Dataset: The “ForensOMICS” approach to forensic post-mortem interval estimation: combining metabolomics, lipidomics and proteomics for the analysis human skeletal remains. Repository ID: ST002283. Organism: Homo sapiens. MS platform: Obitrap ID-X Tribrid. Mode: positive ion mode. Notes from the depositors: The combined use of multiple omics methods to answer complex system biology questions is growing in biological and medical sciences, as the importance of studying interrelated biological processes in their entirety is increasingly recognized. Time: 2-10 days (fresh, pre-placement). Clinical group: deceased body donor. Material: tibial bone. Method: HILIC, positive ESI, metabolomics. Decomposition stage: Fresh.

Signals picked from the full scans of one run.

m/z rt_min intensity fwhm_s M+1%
712.005 10.01 7.4e4 33 -
382.208 10.01 7.3e4 6 -
616.457 10.01 6.9e4 25 -
475.227 10.01 6.2e4 3 -
324.946 10.01 6.0e4 6 -
453.245 10.01 5.9e4 6 -
469.239 10.01 5.1e4 10 -
392.190 10.01 4.9e4 5 -
181.462 10.01 4.8e4 7 -
356.192 10.01 4.7e4 5 -
564.274 10.01 4.6e4 3 -
756.533 10.01 4.4e4 2 -
315.177 10.01 4.3e4 4 -
372.187 10.02 9.0e4 4 -
509.271 10.06 4.2e4 5 -
301.150 10.08 7.7e4 3 -
230.197 10.15 9.2e4 4 -
260.171 10.15 7.6e4 5 -
773.384 10.15 5.3e4 5 42
173.458 10.15 5.3e4 7 -
521.335 10.15 4.4e4 6 -
244.128 10.18 7.0e4 6 -
159.160 10.18 6.0e4 4 -
563.067 10.18 5.7e4 9 -
189.134 10.20 2.4e5 4 7
125.986 10.28 1.6e5 15 -
228.181 10.29 1.7e5 4 -
322.148 10.35 5.9e4 5 -
505.890 10.36 5.0e4 12 -
164.029 10.36 4.8e4 7 -
118.086 10.38 2.8e5 9 -
623.952 10.38 6.6e4 37 -
191.466 10.38 4.8e4 4 -
287.243 10.38 1.4e5 4 14
173.459 10.38 6.5e4 4 -
130.159 10.41 2.8e5 5 -
285.155 10.42 6.1e4 5 -
130.159 10.49 3.0e5 3 -
246.155 10.49 8.8e4 6 -
173.461 10.50 6.9e4 3 -
130.159 10.52 2.6e5 3 -
356.192 10.52 6.0e4 5 -
118.086 10.55 2.9e5 8 -
365.105 10.56 5.7e4 4 -
501.245 10.59 6.4e4 4 32
494.811 10.62 1.0e5 2 -
303.883 10.62 9.6e4 3 -
471.795 10.62 5.0e4 2 -
521.771 10.62 4.7e4 2 -
139.987 10.62 4.5e4 74 -
118.086 10.65 3.0e5 8 -
283.187 10.65 1.1e5 4 -
280.091 10.67 9.8e4 5 -
637.466 10.68 2.1e5 90 -
571.929 10.68 1.2e5 13 -
173.459 10.68 5.5e4 5 -
522.999 10.68 5.3e4 7 -
552.350 10.68 4.4e4 11 -
513.386 10.69 4.7e4 28 -
130.159 10.71 3.0e5 2 -
130.049 10.71 5.6e4 6 -
191.040 10.71 4.6e4 6 -
112.086 10.72 1.1e5 3 -
285.202 10.73 2.8e5 4 10
118.086 10.73 2.7e5 7 -
130.159 10.75 2.9e5 4 -
460.311 10.75 5.3e4 27 -
130.159 10.80 2.6e5 5 -
202.166 10.88 1.6e5 4 -
645.464 10.88 1.1e5 7 -
733.517 10.88 9.5e4 3 -
696.436 10.88 8.5e4 3 -
372.259 10.88 8.2e4 27 -
652.410 10.88 7.5e4 156 -
505.389 10.88 7.4e4 48 -
756.031 10.88 6.4e4 3 -
504.337 10.88 5.4e4 5 -
643.404 10.88 5.2e4 6 -
173.458 10.88 5.1e4 5 -
778.043 10.88 4.8e4 6 -
483.376 10.88 4.3e4 5 -
601.438 10.99 1.4e5 4 -
577.743 10.99 6.6e4 2 -
285.203 10.99 4.6e4 4 -
131.129 10.99 4.4e4 5 -
835.584 11.03 5.8e4 3 -
594.444 11.03 4.6e4 16 -
538.009 11.03 4.4e4 6 -
129.138 11.03 4.1e4 3 -
753.470 11.03 4.1e4 5 -
220.150 11.09 8.6e4 7 -
288.921 11.13 1.7e5 154 -
220.484 11.13 4.2e4 7 -
229.481 11.14 4.3e4 7 41
432.279 11.15 1.9e5 197 -
608.383 11.15 1.0e5 65 -
535.399 11.15 8.2e4 14 -
284.206 11.15 8.1e4 22 -
527.903 11.15 6.5e4 14 -
401.261 11.15 5.8e4 8 -
125.986 11.20 2.9e5 50 -
259.187 11.20 8.2e4 6 -
188.150 11.26 2.1e5 6 -
130.159 11.30 2.8e5 5 -
476.305 11.33 1.8e5 182 36
564.357 11.33 1.1e5 186 -
328.232 11.33 9.6e4 11 -
240.180 11.33 8.7e4 5 -
660.483 11.33 6.4e4 11 -
557.913 11.33 5.6e4 10 -
189.170 11.37 4.3e4 6 -
118.086 11.46 3.1e5 5 -
149.952 11.46 9.6e4 66 -
151.949 11.46 6.0e4 61 -
173.460 11.46 5.0e4 5 -
731.456 11.50 4.2e4 3 -
118.086 11.51 3.0e5 10 -
190.979 11.51 5.0e4 37 -
125.986 11.55 2.9e5 10 -
220.934 11.68 1.1e5 143 -
130.159 11.71 3.0e5 8 -
533.717 11.71 4.4e4 4 -
356.909 11.72 4.9e4 150 -
202.227 11.80 6.0e4 7 -
130.159 11.85 2.8e5 9 -
118.086 11.93 2.2e5 5 -
174.134 11.93 8.5e4 5 -
282.904 12.00 4.3e4 61 -
130.159 12.01 2.9e5 6 -
118.086 12.01 2.7e5 11 -
152.947 12.02 5.5e4 101 -
494.811 12.09 6.7e4 3 -
471.795 12.09 4.5e4 2 -
343.874 12.13 4.2e4 115 -
130.159 12.15 2.5e5 10 -
118.086 12.22 2.2e5 9 -
130.159 12.29 2.2e5 4 -
130.159 12.34 2.7e5 3 -
118.086 12.35 2.5e5 3 -
164.920 12.36 6.8e4 30 -
287.860 12.51 5.8e4 19 -
226.890 12.52 4.3e4 21 -
184.985 12.54 7.4e4 37 -
130.159 12.55 2.6e5 3 -
522.999 12.55 4.6e4 3 -
548.392 12.55 4.5e4 6 -
262.887 12.57 1.0e5 21 -
371.864 12.58 7.3e4 15 -
366.909 12.62 1.0e5 8 -
386.829 12.62 7.3e4 10 -
252.976 12.62 7.2e4 6 -
292.941 12.62 7.1e4 13 -
283.906 12.62 5.5e4 10 -
269.925 12.62 4.5e4 11 -
481.902 12.62 4.2e4 6 -
381.874 12.63 1.5e5 8 -
501.822 12.63 6.0e4 8 -
248.021 12.63 5.5e4 5 -
403.855 12.63 4.7e4 11 -
496.867 12.63 4.6e4 5 -
486.858 12.63 4.5e4 9 -
257.932 12.63 4.3e4 10 -
118.086 12.68 3.1e5 7 -
494.810 12.70 9.2e4 5 -
303.883 12.70 8.5e4 4 -
471.794 12.70 5.6e4 4 -
142.938 12.72 1.1e5 24 -
297.897 12.75 5.2e4 23 -
130.159 12.79 2.2e5 6 -
164.920 12.79 6.3e4 16 -
287.860 12.83 4.3e4 19 -
130.159 12.92 2.1e5 6 -
272.942 12.95 4.5e4 15 -
202.997 12.97 8.9e4 15 -
128.019 12.98 3.1e5 14 14
152.036 13.00 5.4e4 14 -
110.008 13.02 2.4e5 12 14
153.032 13.02 6.6e4 13 -
130.159 13.03 2.1e5 5 -
118.086 13.03 1.9e5 6 -
121.966 13.12 7.2e4 176 -
130.159 13.22 2.2e5 6 -
118.086 13.23 2.4e5 25 -
494.811 13.24 6.0e4 2 -
124.087 13.34 4.8e4 11 -
226.890 13.40 5.6e4 34 -
288.921 13.48 7.0e4 30 -
130.159 13.49 2.2e5 9 -
118.086 13.50 2.3e5 2 -
124.086 13.50 7.1e4 5 -
124.087 13.59 1.5e5 3 -
124.087 13.67 1.2e5 2 -
307.905 13.70 6.6e4 27 -
542.819 13.71 9.7e4 18 -
126.989 13.73 1.4e5 8 15
185.023 13.73 4.5e4 27 -
474.832 13.74 2.3e5 14 -
362.885 13.74 2.0e5 18 -
259.936 13.74 4.5e4 10 -
385.902 13.75 1.2e5 16 11
129.979 13.75 8.4e4 29 -
144.992 13.75 7.6e4 20 16
386.863 13.75 5.4e4 32 -
273.954 13.76 7.9e4 19 -
129.981 13.76 5.7e4 19 -
300.915 13.76 4.5e4 35 -
344.875 13.77 2.1e5 17 7
604.790 13.77 9.3e4 15 14
448.833 13.77 8.0e4 15 -
162.007 13.77 7.5e4 28 -
412.862 13.78 1.7e5 24 -
102.970 13.78 1.1e5 31 -
461.802 13.78 4.9e4 21 -
672.777 13.78 4.8e4 16 -
112.978 13.80 6.1e4 24 -
250.938 13.81 7.8e4 19 -
316.913 13.81 5.2e4 33 -
516.820 13.82 5.4e4 28 -
480.849 13.84 6.3e4 34 -
275.887 13.90 4.7e4 24 -
124.087 14.06 1.6e5 2 -
130.159 14.32 2.0e5 14 -
124.087 14.36 1.5e5 2 -
124.087 14.44 2.8e5 2 -
165.982 14.56 5.0e4 3 -
130.159 14.60 2.0e5 17 -
791.557 14.61 4.6e4 17 77
124.087 14.62 2.9e5 3 7
113.963 14.68 8.2e4 3 -
130.159 14.69 2.3e5 3 -
637.466 14.70 1.1e5 17 -
704.509 14.70 4.6e4 4 -
416.285 14.70 4.3e4 26 -
748.534 14.70 4.2e4 2 -
130.159 14.81 2.0e5 7 -
182.985 14.84 2.0e5 2 -
159.969 14.84 1.2e5 4 -
113.963 14.84 1.0e5 2 -
165.982 14.84 6.8e4 2 -
200.972 14.84 5.4e4 3 -
223.988 14.84 4.6e4 3 -
328.232 14.90 6.5e4 3 -
240.180 14.90 5.0e4 2 -
